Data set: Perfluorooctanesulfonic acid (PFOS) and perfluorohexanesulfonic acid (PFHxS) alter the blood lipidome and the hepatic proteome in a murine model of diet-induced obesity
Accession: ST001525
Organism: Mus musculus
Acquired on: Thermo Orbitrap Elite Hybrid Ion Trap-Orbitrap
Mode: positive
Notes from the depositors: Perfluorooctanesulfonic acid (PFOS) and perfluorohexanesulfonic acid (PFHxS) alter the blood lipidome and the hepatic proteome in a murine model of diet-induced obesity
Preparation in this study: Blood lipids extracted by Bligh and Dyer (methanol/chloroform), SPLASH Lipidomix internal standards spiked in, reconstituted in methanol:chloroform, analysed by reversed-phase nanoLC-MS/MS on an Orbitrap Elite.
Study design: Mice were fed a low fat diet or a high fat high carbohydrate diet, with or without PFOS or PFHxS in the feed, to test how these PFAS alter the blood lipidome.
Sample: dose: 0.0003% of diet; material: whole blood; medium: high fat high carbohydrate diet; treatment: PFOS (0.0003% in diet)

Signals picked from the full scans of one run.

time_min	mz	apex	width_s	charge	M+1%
5.37	465.143	2.0e3	112	-	-
5.42	1072.307	1.1e4	11	1	99
5.42	851.251	8.4e3	13	-	-
5.42	852.248	7.4e3	15	-	-
5.42	1221.345	4.6e3	11	-	-
5.42	834.220	3.8e3	15	-	-
5.42	1223.344	2.7e3	18	-	-
5.42	925.270	2.4e3	11	-	-
5.47	1190.304	9.5e2	12	-	-
5.51	450.873	1.2e3	19	-	-
5.56	430.888	1.0e4	16	-	-
5.56	432.885	9.6e3	16	1	11
5.58	454.867	2.2e3	13	-	-
5.58	786.649	1.4e3	52	-	-
5.58	436.880	9.8e2	13	-	-
5.58	862.543	8.8e2	49	-	-
5.58	636.689	8.4e2	14	-	-
5.62	726.628	3.0e3	60	-	-
5.62	704.646	2.1e3	78	-	-
5.62	710.663	2.0e3	65	-	-
5.62	874.576	1.8e3	54	-	-
5.62	808.630	1.4e3	59	-	-
5.62	846.578	1.3e3	48	-	-
5.62	852.595	1.1e3	57	-	-
5.62	587.706	9.1e2	38	-	-
5.62	780.631	8.4e2	101	-	-
5.62	579.723	8.1e2	31	-	-
5.71	682.664	1.5e3	64	-	-
5.73	868.559	1.5e3	47	-	-
5.81	732.645	1.8e3	54	-	-
5.81	445.775	1.1e3	37	-	-
5.81	830.613	9.8e2	52	-	-
5.86	964.252	2.5e3	19	-	-
5.86	547.618	8.6e2	6	-	-
5.86	702.214	8.3e2	12	-	-
5.88	1072.307	7.5e3	19	1	88
5.88	1038.270	7.0e3	19	1	96
5.88	850.251	6.5e3	19	-	-
5.88	1112.289	5.6e3	17	1	86
5.88	815.214	5.1e3	19	-	-
5.88	1111.289	4.6e3	19	-	-
5.88	852.248	4.1e3	19	-	-
5.88	1185.307	3.3e3	19	-	-
5.88	1146.325	3.2e3	19	-	-
5.88	1221.345	3.1e3	19	-	-
5.88	1187.306	2.9e3	20	1	70
5.88	1148.325	2.6e3	20	-	-
5.88	1295.364	2.1e3	19	-	-
5.88	924.270	1.8e3	19	-	-
5.88	1262.325	1.6e3	20	-	-
5.88	1130.315	1.3e3	26	-	-
5.88	926.269	1.2e3	15	1	60
5.88	1079.262	1.2e3	16	-	-
5.88	857.205	9.2e2	16	-	-
5.88	837.219	8.4e2	9	-	-
5.90	516.740	9.4e2	40	-	-
5.93	562.715	2.3e3	77	-	-
5.95	1261.325	2.3e3	22	-	-
5.95	824.596	1.1e3	62	-	-
5.95	1224.343	1.1e3	23	-	-
5.95	892.232	8.4e2	22	-	-
5.98	853.249	2.2e3	19	1	45
5.98	1115.287	1.8e3	19	1	61
5.98	802.614	9.8e2	54	-	-
5.98	690.658	8.6e2	85	-	-
6.00	666.699	2.4e3	74	-	-
6.05	811.606	1.3e3	62	-	-
6.07	688.681	1.9e3	60	-	-
6.07	799.183	1.0e3	17	-	-
6.09	590.714	3.6e3	88	-	-
6.09	1077.263	1.2e3	26	-	-
6.12	577.680	1.2e3	98	-	-
6.12	726.689	8.8e2	48	-	-
6.14	568.732	2.7e3	89	-	-
6.17	584.697	3.0e3	74	-	-
6.17	714.716	8.0e2	130	-	-
6.19	533.761	1.3e3	111	-	-
6.22	447.123	3.4e3	22	-	-
6.24	448.783	3.2e3	110	-	-
6.24	817.623	1.1e3	57	-	-
6.24	811.667	8.7e2	43	-	-
6.26	584.758	1.4e3	112	-	-
6.26	618.738	1.2e3	87	-	-
6.26	527.744	1.0e3	112	-	-
6.29	669.675	1.8e3	91	-	-
6.29	426.801	1.4e3	98	-	-
6.34	428.891	7.3e3	14	-	-
6.34	434.882	4.9e3	9	-	-
6.34	452.870	4.6e3	9	-	-
6.34	454.867	3.6e3	9	-	-
6.34	450.873	2.3e3	10	-	-
6.34	436.879	1.3e3	11	-	-
6.34	456.864	1.2e3	20	-	-
6.45	663.718	1.0e3	85	-	-
6.45	965.251	9.9e2	32	-	-
6.50	1038.270	3.2e3	23	-	-
6.50	578.741	1.5e3	147	-	-
6.50	720.672	1.1e3	75	-	-
6.50	836.217	8.8e2	24	-	-
6.55	675.692	1.6e3	87	-	-
6.62	1037.269	3.3e3	22	-	-
6.62	1294.365	8.6e2	15	1	124
6.64	1072.307	3.7e3	11	1	92
6.64	850.251	3.2e3	20	1	73
6.64	1039.268	2.5e3	23	1	79
6.64	1111.289	2.1e3	23	-	-
6.64	1147.326	1.3e3	19	-	-
6.64	834.221	1.3e3	6	-	-
6.64	998.289	1.2e3	19	-	-
6.64	1149.326	1.1e3	15	-	-
6.64	1076.305	9.9e2	23	-	-
6.64	1262.327	8.5e2	17	-	-
6.64	1189.306	8.2e2	17	-	-
6.67	1223.345	8.6e2	17	-	-
6.69	430.888	5.8e3	13	1	12
6.69	428.891	3.7e3	14	-	-
6.69	434.882	2.2e3	11	-	-
6.91	1072.306	3.3e3	7	1	107
6.91	852.250	1.8e3	9	-	-
6.91	1040.269	1.7e3	39	-	-
6.91	889.232	1.0e3	10	1	84
6.91	1297.363	8.8e2	29	-	-
6.91	818.213	8.2e2	19	-	-
7.00	572.784	1.3e3	22	-	-
7.02	1072.307	3.9e3	12	-	-
7.02	1037.270	3.8e3	10	1	93
7.02	1112.289	2.3e3	9	1	109
7.02	851.252	2.3e3	10	-	-
7.02	1075.306	2.2e3	16	-	-
7.02	1146.326	1.6e3	22	1	97
7.02	1187.306	1.5e3	12	1	70
7.02	1185.308	1.5e3	24	-	-
7.02	853.249	1.3e3	17	-	-
7.02	1259.327	1.2e3	16	-	-
7.02	834.220	9.2e2	34	-	-
7.02	999.289	8.8e2	11	-	-
7.02	855.206	8.6e2	17	-	-
7.10	1221.346	1.1e3	16	-	-
7.10	720.733	9.9e2	73	-	-
7.10	844.734	8.4e2	28	-	-
7.18	430.888	8.2e3	13	1	10
7.18	428.891	3.9e3	13	-	-
7.18	434.882	3.1e3	11	-	-
7.18	454.867	1.1e3	13	-	-
7.18	687.201	8.1e2	32	-	-
7.22	430.853	8.8e2	13	-	-
7.22	442.301	8.0e2	15	-	-
7.27	714.776	1.8e3	93	-	-
7.27	935.729	8.2e2	18	-	-
7.32	669.735	1.4e3	107	-	-
7.32	816.214	1.4e3	35	-	-
7.32	1076.305	8.9e2	31	-	-
7.35	1186.309	1.0e3	13	-	-
7.39	1221.346	1.4e3	9	-	-
7.47	805.710	1.0e3	104	-	-
7.51	447.123	4.1e3	48	-	-
7.51	358.071	1.1e3	63	-	-
7.54	430.888	6.6e3	10	1	11
7.54	428.891	3.4e3	10	-	-
7.54	434.882	2.4e3	10	-	-
7.54	1038.271	1.9e3	4	-	-
7.54	452.870	1.7e3	10	-	-
7.54	450.873	9.8e2	12	-	-
7.56	454.867	1.4e3	11	-	-
7.66	1072.307	2.8e3	12	1	96
7.66	1039.268	2.6e3	12	-	-
7.66	1037.270	2.4e3	10	-	-
7.66	852.249	1.6e3	12	-	-
7.66	1222.345	1.1e3	32	-	-
7.66	963.252	9.8e2	12	-	-
7.71	902.753	8.1e2	16	-	-
7.73	799.754	1.2e3	71	-	-
7.82	430.888	6.7e3	15	1	10
7.82	428.891	3.5e3	16	-	-
7.82	434.882	2.1e3	15	-	-
7.82	793.737	1.2e3	41	1	43
7.92	850.751	1.0e3	123	-	-
7.96	430.853	1.1e3	14	-	-
8.22	850.251	1.1e3	13	-	-
8.24	708.759	1.2e3	184	-	-
8.27	430.888	7.7e3	7	-	-
8.27	432.885	5.7e3	7	-	-
8.27	454.867	2.9e3	7	-	-
8.27	452.870	2.6e3	6	-	-
8.27	450.873	1.5e3	4	-	-
8.27	456.864	9.9e2	4	-	-
8.32	980.770	1.0e3	113	-	-
8.34	391.829	8.5e2	70	-	-
8.39	902.754	8.4e2	77	-	-
8.44	600.808	9.9e2	28	-	-
8.46	436.870	3.0e3	44	1	21
8.46	566.828	2.9e3	14	1	29
8.46	618.830	2.1e3	6	-	-
8.46	760.822	1.8e3	108	-	-
8.46	430.853	1.7e3	7	-	-
8.46	624.847	1.6e3	13	-	-
8.46	630.804	1.4e3	88	-	-
8.46	573.850	1.4e3	110	-	-
8.46	494.829	1.3e3	19	-	-
8.46	476.842	1.3e3	131	-	-
